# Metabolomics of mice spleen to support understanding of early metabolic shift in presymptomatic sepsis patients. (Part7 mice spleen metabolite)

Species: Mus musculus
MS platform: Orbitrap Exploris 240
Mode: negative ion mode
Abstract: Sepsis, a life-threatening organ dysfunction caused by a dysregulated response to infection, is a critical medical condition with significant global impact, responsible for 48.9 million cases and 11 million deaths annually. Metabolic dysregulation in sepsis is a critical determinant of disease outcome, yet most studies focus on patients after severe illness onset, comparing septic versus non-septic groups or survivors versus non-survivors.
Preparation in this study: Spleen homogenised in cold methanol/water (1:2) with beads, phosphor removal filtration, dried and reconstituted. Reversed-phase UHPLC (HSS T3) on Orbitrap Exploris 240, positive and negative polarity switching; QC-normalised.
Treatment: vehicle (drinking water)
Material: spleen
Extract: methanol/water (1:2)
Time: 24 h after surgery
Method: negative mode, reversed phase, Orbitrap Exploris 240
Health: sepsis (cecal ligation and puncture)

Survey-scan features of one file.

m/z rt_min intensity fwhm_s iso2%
336.859 5.41 2.5e5 27 -
127.870 5.41 2.4e5 7 -
229.874 5.41 2.2e5 8 -
219.845 5.41 1.7e5 8 -
211.918 5.41 1.5e5 8 -
197.902 5.41 1.4e5 5 -
183.848 5.41 1.3e5 9 -
256.955 5.41 1.3e5 9 -
819.428 5.41 1.2e5 3 -
221.843 5.41 1.1e5 8 -
207.837 5.41 1.1e5 4 -
205.840 5.41 1.1e5 5 -
397.061 5.41 7.9e4 3 -
123.902 5.41 7.7e4 8 -
511.793 5.41 6.6e4 10 -
681.861 5.41 6.1e4 3 -
149.887 5.41 5.7e4 25 -
199.899 5.41 5.5e4 5 -
257.819 5.41 5.5e4 7 -
248.904 5.41 5.2e4 5 -
389.984 5.42 4.6e5 3 58
400.013 5.42 3.5e5 3 -
571.131 5.42 8.7e4 3 -
470.238 5.42 8.5e4 3 -
167.928 5.42 8.2e4 8 -
367.045 5.42 5.3e4 3 -
410.042 5.44 2.6e5 3 -
226.120 5.44 2.1e5 3 -
459.930 5.44 1.8e5 3 58
343.235 5.44 1.8e5 3 -
469.959 5.44 1.4e5 3 -
581.270 5.44 1.3e5 3 -
479.988 5.44 1.3e5 3 -
357.961 5.44 1.1e5 3 -
932.460 5.44 1.0e5 3 -
294.123 5.44 9.8e4 3 -
221.093 5.44 9.6e4 3 -
365.044 5.44 8.9e4 3 -
434.990 5.44 8.2e4 3 -
402.010 5.44 8.1e4 3 -
359.958 5.44 7.2e4 3 -
231.871 5.44 7.1e4 9 -
379.112 5.44 6.5e4 3 -
424.961 5.44 5.5e4 3 -
304.152 5.44 5.3e4 3 -
296.100 5.45 2.7e5 3 -
233.097 5.45 1.8e5 3 -
374.960 5.45 1.2e5 3 -
696.296 5.45 9.1e4 3 -
376.956 5.45 9.0e4 3 -
386.985 5.45 7.0e4 3 -
745.374 5.45 6.9e4 3 -
391.235 5.45 6.4e4 3 -
316.188 5.46 3.5e5 4 -
443.263 5.46 2.7e5 3 -
395.017 5.46 2.5e5 3 -
341.085 5.46 2.3e5 3 -
489.268 5.46 2.3e5 3 -
479.239 5.46 2.3e5 3 -
384.988 5.46 2.1e5 3 -
450.149 5.46 1.9e5 3 -
673.353 5.46 1.2e5 3 -
274.141 5.46 1.2e5 3 -
364.088 5.46 1.1e5 3 -
506.259 5.46 1.1e5 3 -
286.071 5.46 1.1e5 3 -
381.155 5.46 9.0e4 3 -
481.079 5.46 8.7e4 3 -
430.181 5.46 8.3e4 3 -
481.236 5.46 8.2e4 3 -
718.380 5.46 8.1e4 3 -
471.051 5.46 7.6e4 3 -
557.256 5.46 7.0e4 3 -
461.022 5.46 6.0e4 3 -
213.088 5.47 3.6e5 3 -
245.114 5.47 2.7e5 3 -
378.016 5.47 1.9e5 3 -
379.024 5.47 1.9e5 3 -
258.146 5.47 1.2e5 3 -
367.987 5.47 1.1e5 3 -
403.963 5.47 1.1e5 3 -
357.214 5.47 8.5e4 3 -
405.960 5.47 8.3e4 3 -
347.086 5.47 6.6e4 3 -
160.842 5.48 4.5e5 27 106
126.881 5.48 2.5e5 9 -
359.183 5.48 1.7e5 3 -
128.878 5.48 1.6e5 10 -
170.833 5.48 7.1e4 7 -
338.184 5.48 6.5e4 3 -
168.836 5.48 5.6e4 8 -
210.950 5.48 5.2e4 9 -
681.297 5.49 1.4e5 3 -
340.128 5.49 1.1e5 3 -
386.118 5.49 9.8e4 3 -
418.145 5.49 9.0e4 3 -
192.993 5.49 7.3e4 9 -
272.125 5.50 2.1e5 3 -
744.390 5.50 2.0e5 3 -
273.055 5.50 1.4e5 3 -
307.016 5.50 1.4e5 2 -
475.983 5.50 1.3e5 3 -
265.083 5.50 8.4e4 3 -
363.050 5.50 7.9e4 4 -
640.253 5.51 4.0e5 3 -
308.024 5.51 3.1e5 3 -
352.101 5.51 1.7e5 3 -
503.101 5.51 1.6e5 3 -
297.995 5.51 1.5e5 4 -
461.221 5.51 1.4e5 3 -
130.944 5.51 9.9e4 5 -
310.020 5.51 9.1e4 3 -
299.992 5.51 8.8e4 3 -
199.007 5.51 7.5e4 7 -
110.976 5.51 6.1e4 6 -
316.057 5.51 5.9e4 3 -
511.134 5.51 5.9e4 5 -
776.359 5.51 5.7e4 4 -
326.060 5.51 5.5e4 3 -
180.034 5.51 5.4e4 7 -
445.175 5.52 4.6e5 3 -
414.212 5.52 4.3e5 3 -
125.036 5.52 1.7e5 4 -
242.080 5.52 1.2e5 3 -
171.116 5.52 1.2e5 3 -
638.363 5.52 1.1e5 3 -
424.021 5.52 9.5e4 3 -
154.089 5.52 9.0e4 3 -
405.073 5.52 8.9e4 4 -
591.107 5.52 8.4e4 3 -
463.983 5.52 8.3e4 3 -
394.162 5.52 8.3e4 3 -
300.066 5.52 7.4e4 4 -
486.939 5.52 6.9e4 3 -
151.051 5.52 6.5e4 3 -
360.177 5.52 5.9e4 5 -
365.948 5.54 4.2e5 4 65
357.052 5.54 3.9e5 3 20
536.085 5.54 2.4e5 3 -
399.083 5.54 2.0e5 3 -
267.080 5.54 2.0e5 3 -
329.057 5.54 1.6e5 3 -
572.062 5.54 1.6e5 2 -
384.010 5.54 7.5e4 3 -
288.156 5.54 7.3e4 3 -
331.115 5.54 6.8e4 4 -
357.226 5.54 6.7e4 3 -
388.173 5.54 6.4e4 3 -
341.008 5.54 6.3e4 3 -
512.123 5.54 5.7e4 3 -
266.083 5.54 5.5e4 3 -
320.173 5.55 4.4e5 3 -
162.982 5.55 1.5e5 6 -
401.215 5.55 6.2e4 3 -
766.423 5.55 5.7e4 3 -
436.118 5.56 4.5e5 3 -
624.153 5.56 3.9e5 3 -
371.266 5.56 3.0e5 3 -
274.141 5.56 2.5e5 3 -
482.124 5.56 2.5e5 3 -
437.124 5.56 2.3e5 3 -
723.309 5.56 1.1e5 4 -
845.994 5.56 8.8e4 3 -
316.152 5.56 8.0e4 4 -
453.170 5.56 7.9e4 2 -
301.152 5.56 7.0e4 7 -
406.162 5.57 4.8e5 3 -
351.005 5.57 4.6e5 3 -
147.045 5.57 3.9e5 3 -
452.228 5.57 3.3e5 3 -
418.039 5.57 3.0e5 3 -
467.933 5.57 2.9e5 4 -
497.063 5.57 2.4e5 3 -
601.197 5.57 2.4e5 3 -
232.931 5.57 2.2e5 3 -
431.076 5.57 2.1e5 3 -
661.134 5.57 2.0e5 2 -
318.167 5.57 1.8e5 2 -
375.225 5.57 1.7e5 3 -
188.942 5.57 1.7e5 4 -
213.124 5.57 1.5e5 21 -
329.220 5.57 1.4e5 3 -
318.010 5.57 1.3e5 3 -
416.252 5.57 1.3e5 3 -
427.078 5.57 1.2e5 2 -
399.114 5.57 1.1e5 2 -
185.947 5.57 1.1e5 3 -
377.989 5.57 1.1e5 4 -
229.937 5.57 1.0e5 6 -
143.952 5.57 9.2e4 3 -
575.006 5.57 9.2e4 3 -
294.030 5.57 9.0e4 3 -
374.049 5.57 8.9e4 3 -
555.192 5.57 8.6e4 3 -
315.167 5.57 8.5e4 3 -
308.006 5.57 8.0e4 3 -
157.931 5.57 7.8e4 5 -
253.968 5.57 7.7e4 4 -
282.007 5.57 7.0e4 3 -
186.934 5.57 6.3e4 3 -
